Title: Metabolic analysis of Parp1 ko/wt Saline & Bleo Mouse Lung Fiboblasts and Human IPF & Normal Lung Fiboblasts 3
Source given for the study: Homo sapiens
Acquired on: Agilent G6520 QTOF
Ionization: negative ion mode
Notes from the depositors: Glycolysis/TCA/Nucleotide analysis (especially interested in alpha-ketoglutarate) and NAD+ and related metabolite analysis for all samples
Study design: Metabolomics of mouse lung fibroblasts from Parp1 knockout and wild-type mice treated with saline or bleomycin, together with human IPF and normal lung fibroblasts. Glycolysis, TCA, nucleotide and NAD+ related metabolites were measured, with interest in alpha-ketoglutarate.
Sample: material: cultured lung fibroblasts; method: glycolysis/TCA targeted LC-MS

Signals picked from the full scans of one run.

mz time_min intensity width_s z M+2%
132.897 13.95 5.0e2 4 - -
470.257 13.97 8.4e2 7 - -
199.806 13.97 7.7e2 22 - -
388.128 13.97 6.6e2 6 - -
195.810 13.99 9.4e2 29 - -
173.954 14.00 5.5e2 12 - -
255.821 14.00 5.2e2 15 - -
209.932 14.00 5.1e2 5 - -
193.054 14.02 1.1e3 23 - -
270.941 14.02 6.2e2 16 - -
982.389 14.02 5.6e2 13 - -
417.069 14.02 5.0e2 27 - -
130.085 14.04 6.8e2 16 - -
250.979 14.05 7.4e2 47 - -
435.081 14.05 6.6e2 16 - -
158.082 14.05 5.4e2 11 - -
978.980 14.07 7.0e2 17 - -
388.135 14.07 5.8e2 8 - -
882.025 14.07 5.5e2 16 - -
347.089 14.07 5.3e2 9 - -
253.214 14.09 7.3e2 11 - -
276.047 14.09 6.8e2 9 - -
269.248 14.09 5.1e2 7 - -
503.264 14.10 6.9e2 12 - -
250.041 14.10 5.1e2 10 - -
177.039 14.12 6.3e2 7 - -
305.024 14.12 6.3e2 10 - -
327.018 14.12 5.5e2 8 - -
136.933 14.14 7.8e2 20 - -
270.937 14.14 6.9e2 9 - -
199.803 14.17 7.8e2 38 - -
288.909 14.17 7.1e2 13 - -
271.085 14.17 5.8e2 9 - -
489.275 14.17 5.8e2 16 - -
470.254 14.19 1.1e3 79 - -
856.978 14.19 8.1e2 52 - -
208.069 14.19 7.2e2 12 - -
176.987 14.20 5.5e2 12 - -
981.671 14.20 5.3e2 12 - -
1007.991 14.22 5.1e2 13 - -
199.171 14.24 6.5e2 9 - -
503.268 14.24 6.4e2 26 - -
347.084 14.24 6.4e2 14 - -
423.095 14.24 5.8e2 18 - -
288.905 14.25 8.4e2 19 - -
271.155 14.25 6.4e2 8 - -
173.955 14.25 5.0e2 12 - -
209.934 14.27 7.4e2 17 - -
161.841 14.27 6.9e2 15 - -
276.047 14.27 6.3e2 8 - -
250.981 14.29 9.8e2 23 - -
330.919 14.29 7.6e2 35 - -
136.929 14.29 6.6e2 10 - -
327.013 14.30 5.6e2 7 - -
709.939 14.30 5.4e2 16 - -
255.823 14.30 4.9e2 12 - -
171.102 14.32 9.9e2 13 - -
312.904 14.32 6.8e2 37 - -
193.051 14.34 9.3e2 9 - -
235.180 14.34 6.7e2 51 - -
517.274 14.34 6.0e2 10 - -
250.042 14.35 5.7e2 10 - -
345.091 14.37 1.0e3 15 - -
159.844 14.37 5.5e2 40 - -
896.009 14.39 9.9e2 33 - -
281.249 14.39 9.4e2 14 - -
116.072 14.39 6.8e2 3 - -
882.021 14.39 6.3e2 8 - -
661.373 14.39 5.1e2 13 - -
435.085 14.42 5.7e2 6 - -
299.003 14.44 7.8e2 12 - -
257.820 14.44 5.5e2 14 - -
581.952 14.44 5.3e2 7 - -
171.138 14.45 9.1e2 5 - -
270.938 14.45 5.5e2 15 - -
160.840 14.47 7.8e2 41 - -
199.167 14.47 5.4e2 14 - -
223.023 14.48 5.2e2 14 - -
388.128 14.50 7.5e2 30 - -
281.244 14.50 6.7e2 10 - -
472.247 14.50 6.0e2 34 - -
339.032 14.52 1.0e3 110 - -
263.053 14.52 8.0e2 8 - -
515.283 14.52 6.6e2 53 - -
347.090 14.52 4.8e2 8 - -
250.979 14.53 8.8e2 31 - -
121.030 14.53 8.2e2 30 - -
299.004 14.53 7.4e2 14 - -
327.018 14.53 6.5e2 15 - -
271.085 14.53 5.5e2 17 - -
663.349 14.53 5.4e2 23 - -
417.070 14.53 5.4e2 29 - -
513.295 14.55 7.3e2 71 - -
195.812 14.55 5.8e2 6 - -
882.023 14.57 6.1e2 27 - -
192.067 14.58 4.9e2 17 - -
276.046 14.60 8.7e2 13 - -
253.215 14.60 7.0e2 6 - -
662.369 14.60 5.1e2 11 - -
162.837 14.62 6.6e2 23 - -
1063.020 14.63 6.8e2 27 - -
529.287 14.63 5.2e2 21 - -
444.236 14.63 5.1e2 32 - -
576.026 14.65 8.4e2 13 - -
698.072 14.65 5.0e2 14 - -
171.136 14.67 1.0e3 28 - -
305.018 14.67 9.3e2 19 - -
171.100 14.67 8.3e2 16 - -
635.357 14.67 6.2e2 22 - -
212.926 14.68 8.6e2 16 - -
158.081 14.68 5.1e2 29 - -
720.056 14.70 6.8e2 17 - -
132.898 14.70 5.5e2 16 - -
257.817 14.72 5.0e2 11 - -
174.986 14.77 6.8e2 16 - -
208.074 14.77 6.7e2 16 - -
446.236 14.77 5.1e2 5 - -
489.280 14.78 7.8e2 30 - -
940.003 14.78 5.9e2 14 - -
330.914 14.78 5.9e2 23 - -
388.128 14.78 5.9e2 28 - -
305.022 14.78 5.8e2 13 - -
1177.243 14.78 5.5e2 12 - -
423.090 14.78 5.1e2 16 - -
314.902 14.78 4.9e2 9 - -
187.098 14.78 4.9e2 9 - -
116.928 14.82 6.3e2 5 - -
212.930 14.82 6.3e2 11 - -
160.843 14.82 6.1e2 10 - -
299.008 14.83 6.1e2 10 - -
515.286 14.83 5.5e2 7 - -
661.369 14.87 7.2e2 43 - -
341.026 14.87 5.4e2 10 - -
1080.015 14.88 5.5e2 7 - -
1034.989 14.88 5.0e2 100 - -
192.957 14.92 5.9e2 41 - -
663.346 14.92 4.9e2 12 - -
299.004 14.93 8.8e2 20 - -
276.048 14.93 6.3e2 31 - -
249.971 14.93 6.2e2 7 - -
635.347 14.93 5.7e2 16 - -
193.053 14.95 1.1e3 41 - -
160.841 14.95 8.1e2 80 - -
171.104 14.97 9.3e2 9 - -
212.928 14.97 7.2e2 16 - -
503.270 14.97 6.1e2 39 - -
709.945 14.98 6.9e2 35 - -
209.936 15.00 7.7e2 8 - -
211.927 15.00 6.7e2 7 - -
263.051 15.02 8.3e2 37 - -
250.038 15.02 5.9e2 73 - -
285.097 15.03 1.0e3 18 - -
310.902 15.05 8.0e2 15 - -
978.973 15.05 6.6e2 62 - -
255.820 15.05 5.8e2 48 - -
208.068 15.06 5.5e2 11 - -
693.967 15.08 1.1e3 13 - -
135.895 15.08 9.7e2 10 - -
121.031 15.08 9.0e2 59 - -
856.970 15.08 8.4e2 6 - -
603.956 15.08 7.8e2 8 - -
253.217 15.08 7.2e2 9 - -
316.064 15.08 6.3e2 45 - -
1007.996 15.08 6.0e2 46 - -
1063.020 15.08 5.7e2 53 - -
435.082 15.08 5.1e2 24 - -
281.247 15.10 9.6e2 104 - -
196.992 15.10 5.6e2 6 - -
423.090 15.13 5.2e2 74 - -
285.100 15.15 7.8e2 5 - -
663.342 15.15 5.2e2 14 - -
250.980 15.16 1.0e3 71 - -
271.156 15.16 6.3e2 29 - -
269.242 15.16 5.1e2 15 - -
489.277 15.20 8.0e2 37 - -
330.913 15.20 7.9e2 8 - -
982.302 15.20 7.5e2 10 - -
488.283 15.20 5.1e2 28 - -
709.937 15.21 5.4e2 15 - -
199.169 15.23 5.1e2 48 - -
292.890 15.25 8.9e2 46 - -
305.020 15.25 4.9e2 4 - -
270.935 15.26 7.7e2 22 - -
171.099 15.26 7.3e2 10 - -
417.072 15.26 5.0e2 18 - -
199.804 15.30 8.4e2 5 - -
472.248 15.30 5.4e2 24 - -
388.132 15.30 5.2e2 15 - -
909.054 15.31 5.4e2 59 - -
332.911 15.31 5.2e2 11 - -
276.051 15.33 5.2e2 18 - -
208.066 15.35 6.0e2 7 - -
159.844 15.35 5.9e2 58 - -
130.087 15.35 5.6e2 24 - -
92.926 15.35 5.5e2 9 - -
177.035 15.35 5.3e2 9 - -
345.088 15.36 9.7e2 51 - -
212.929 15.38 5.9e2 12 - -
199.167 15.38 5.7e2 34 - -
503.274 15.38 5.2e2 29 - -
